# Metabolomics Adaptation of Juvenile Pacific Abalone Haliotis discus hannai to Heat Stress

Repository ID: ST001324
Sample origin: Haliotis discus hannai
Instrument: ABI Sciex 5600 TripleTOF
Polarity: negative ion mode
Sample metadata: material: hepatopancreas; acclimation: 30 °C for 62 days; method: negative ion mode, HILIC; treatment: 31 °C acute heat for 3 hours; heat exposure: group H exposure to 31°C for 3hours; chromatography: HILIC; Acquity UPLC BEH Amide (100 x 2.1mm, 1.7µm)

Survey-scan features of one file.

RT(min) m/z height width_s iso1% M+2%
4.71 467.243 2.5e3 3 - -
4.71 121.976 2.3e3 4 - -
4.71 152.009 1.8e3 6 - -
4.72 356.236 1.4e4 3 15 -
4.72 304.086 1.4e4 12 15 -
4.72 163.068 1.2e4 8 - -
4.72 495.274 1.1e4 4 - -
4.72 144.073 5.7e3 6 - -
4.72 351.128 5.0e3 7 15 -
4.72 342.220 3.3e3 6 - -
4.72 137.992 3.2e3 9 - -
4.72 601.243 3.2e3 5 24 -
4.72 102.061 3.1e3 3 - -
4.72 223.036 2.4e3 3 - -
4.72 266.031 2.3e3 6 - -
4.72 604.334 1.9e3 3 - -
4.72 211.048 1.9e3 3 - -
4.72 135.977 1.9e3 12 - -
4.72 227.212 1.9e3 17 - -
4.72 274.075 1.7e3 3 - -
4.73 240.067 1.6e4 3 12 -
4.73 122.981 1.3e4 12 - -
4.73 201.035 1.2e4 13 19 -
4.73 212.070 1.2e4 3 - -
4.73 130.093 3.2e3 6 - -
4.73 157.131 3.0e3 15 - -
4.73 219.186 2.2e3 15 - -
4.73 145.057 1.8e3 6 - -
4.73 166.025 1.5e3 7 - -
4.74 146.052 1.0e4 3 - -
4.74 464.130 5.1e3 10 - -
4.74 558.097 4.0e3 3 - -
4.74 546.342 2.6e3 4 28 -
4.74 306.100 1.8e3 3 - -
4.74 559.011 1.7e3 7 - -
4.74 256.248 1.6e3 12 - -
4.74 332.163 1.6e3 3 - -
4.74 152.010 1.4e3 8 - -
4.75 300.089 5.1e3 5 - -
4.75 491.179 3.9e3 10 - -
4.75 387.146 3.2e3 5 24 -
4.75 260.065 2.7e3 4 - -
4.75 543.032 2.0e3 7 34 43
4.75 193.080 1.9e3 6 - -
4.75 250.157 1.9e3 32 - -
4.75 249.987 1.5e3 15 - -
4.76 370.253 9.9e3 15 - -
4.76 206.059 6.9e3 3 19 -
4.76 324.144 4.8e3 3 - -
4.76 596.434 3.7e3 4 45 -
4.76 721.456 3.7e3 5 41 -
4.76 237.097 2.6e3 3 - -
4.76 235.156 2.5e3 4 - -
4.76 616.328 2.1e3 3 - -
4.76 203.033 1.8e3 14 - -
4.76 191.029 1.6e3 11 - -
4.76 512.204 1.6e3 3 - -
4.77 288.133 1.5e4 3 - -
4.77 413.155 6.3e3 3 - -
4.77 246.048 5.4e3 3 - -
4.77 535.160 3.1e3 5 - -
4.77 426.122 2.3e3 7 - -
4.77 154.051 1.9e3 11 - -
4.77 651.259 1.8e3 7 - -
4.77 545.206 1.5e3 7 - -
4.77 253.105 1.5e3 3 - -
4.77 315.183 1.3e3 5 - -
4.78 494.291 6.0e3 5 - -
4.78 750.344 5.6e3 6 43 19
4.78 312.103 5.0e3 6 - -
4.78 175.000 2.5e3 17 - -
4.78 210.098 2.2e3 3 - -
4.78 199.978 2.0e3 3 - -
4.78 230.125 1.8e3 3 - -
4.78 572.340 1.8e3 9 51 -
4.78 320.161 1.8e3 9 - -
4.78 452.161 1.5e3 3 - -
4.78 562.224 1.3e3 5 - -
4.79 150.001 1.8e3 15 - -
4.79 582.417 1.7e3 4 - -
4.80 244.141 8.8e3 4 - -
4.80 153.073 3.2e3 3 - -
4.80 282.009 1.8e3 3 - -
4.80 364.109 1.8e3 11 - -
4.80 492.141 1.7e3 5 - -
4.81 521.143 1.1e4 3 20 -
4.81 173.101 8.3e3 5 - -
4.81 808.344 3.5e3 3 30 -
4.81 282.160 3.0e3 3 - -
4.81 411.150 2.4e3 3 - -
4.81 353.173 2.1e3 5 - -
4.81 746.322 2.0e3 4 42 -
4.83 373.190 3.8e3 4 - -
4.83 502.194 3.2e3 5 31 -
4.83 293.082 3.1e3 7 - -
4.83 245.148 2.0e3 6 - -
4.83 427.150 1.5e3 8 - -
4.83 290.102 1.4e3 7 - -
4.84 223.093 6.7e3 5 19 -
4.84 594.349 2.9e3 3 - -
